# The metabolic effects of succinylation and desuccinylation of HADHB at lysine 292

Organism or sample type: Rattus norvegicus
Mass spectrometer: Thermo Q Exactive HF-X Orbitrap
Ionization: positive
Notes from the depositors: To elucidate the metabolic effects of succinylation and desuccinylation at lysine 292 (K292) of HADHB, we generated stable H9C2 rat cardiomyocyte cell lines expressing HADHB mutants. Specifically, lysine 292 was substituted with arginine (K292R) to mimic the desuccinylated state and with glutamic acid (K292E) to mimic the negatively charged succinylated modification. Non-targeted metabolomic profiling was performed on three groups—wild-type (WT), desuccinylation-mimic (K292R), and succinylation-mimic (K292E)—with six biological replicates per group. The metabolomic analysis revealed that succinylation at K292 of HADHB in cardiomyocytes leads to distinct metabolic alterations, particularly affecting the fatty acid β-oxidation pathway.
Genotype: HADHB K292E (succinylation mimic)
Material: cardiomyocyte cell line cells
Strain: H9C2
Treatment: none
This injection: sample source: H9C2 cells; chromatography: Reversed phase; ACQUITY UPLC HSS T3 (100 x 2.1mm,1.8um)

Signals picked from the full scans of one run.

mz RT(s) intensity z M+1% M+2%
215.981 540 3.5e6 - - -
329.935 540 2.6e6 - - -
193.006 540 2.5e6 - - -
793.795 540 2.4e6 - - -
241.002 540 1.5e6 - - -
270.933 540 1.0e6 - - -
364.480 541 7.4e6 2 26 -
357.932 541 1.4e6 - - -
102.115 541 1.3e6 - - -
153.041 541 8.8e5 - - -
150.057 542 3.7e6 - - -
793.543 542 3.3e6 - - -
370.963 542 3.1e6 - - -
202.016 542 2.3e6 - - -
171.993 542 1.6e6 - - -
181.978 542 3.4e6 - - -
199.975 542 2.3e6 - - -
836.252 542 1.8e6 - - -
82.023 542 1.0e6 - - -
195.021 542 8.6e5 - - -
146.019 543 6.6e6 - - -
420.763 543 1.3e6 - - -
90.009 544 7.3e6 - - -
208.070 544 2.1e6 - - -
232.961 544 1.5e6 - - -
136.940 544 1.4e6 - - -
96.922 544 1.2e6 - - -
113.107 544 1.2e6 - - -
378.957 545 1.2e6 - - -
239.030 545 1.1e6 - - -
131.035 545 1.1e6 - - -
99.014 545 7.3e6 - - -
84.081 545 7.0e6 - - -
77.999 545 2.9e6 - - -
119.025 545 2.4e6 - - -
137.988 545 1.9e6 - - -
194.022 545 1.8e6 - - -
140.522 545 1.2e6 - - -
440.087 545 1.0e6 - - -
183.010 545 1.0e6 - - -
97.515 546 7.6e6 - - -
110.029 546 6.7e6 - - -
105.520 546 4.1e6 - - -
174.953 546 3.3e6 - - -
171.518 546 1.2e6 - - -
133.530 546 1.1e6 - - -
101.071 546 8.2e5 - - -
216.006 547 5.9e6 - - -
206.040 547 5.1e6 - - -
187.017 547 1.9e6 - - -
126.535 547 1.8e6 - - -
199.016 547 9.3e5 - - -
166.954 547 9.0e5 - - -
167.998 547 4.4e6 - - -
549.974 547 1.8e6 - - -
592.987 547 1.2e6 - - -
163.141 547 9.5e5 - - -
294.931 547 9.1e5 - - -
122.965 547 7.2e5 - - -
138.495 548 7.3e6 - - -
110.027 548 6.7e6 - - -
116.524 548 5.1e6 - - -
197.018 548 2.7e6 - - -
236.957 548 2.5e6 - - -
365.482 548 1.1e6 - - -
141.014 548 1.1e6 - - -
343.475 548 1.1e6 - - -
201.986 548 9.1e5 - - -
408.918 548 8.9e5 - - -
145.035 549 4.9e6 - - -
210.009 549 4.3e6 - - -
137.037 549 1.7e6 - - -
110.006 549 1.5e6 - - -
113.071 549 9.4e5 - - -
186.118 549 8.8e5 - - -
84.081 550 7.5e6 - - -
110.011 550 5.6e6 - - -
119.523 550 3.2e6 - - -
755.807 550 2.8e6 - - -
193.931 550 2.2e6 - - -
196.980 550 2.1e6 - - -
322.465 550 1.1e6 - - -
160.011 550 1.1e6 - - -
190.967 550 1.1e6 - - -
138.997 550 9.9e5 - - -
233.960 550 9.8e5 - - -
127.076 550 9.4e5 - - -
90.009 550 6.9e6 - - -
107.518 550 1.5e6 - - -
113.519 550 8.6e5 - - -
252.967 551 1.1e6 - - -
141.959 551 1.1e6 - - -
106.065 551 8.1e5 - - -
205.057 551 8.1e5 - - -
308.279 551 6.1e5 - - -
114.526 552 3.1e6 - - -
140.069 552 8.2e5 - - -
217.979 552 6.6e5 - - -
110.013 553 4.3e6 - - -
160.984 553 1.0e6 - - -
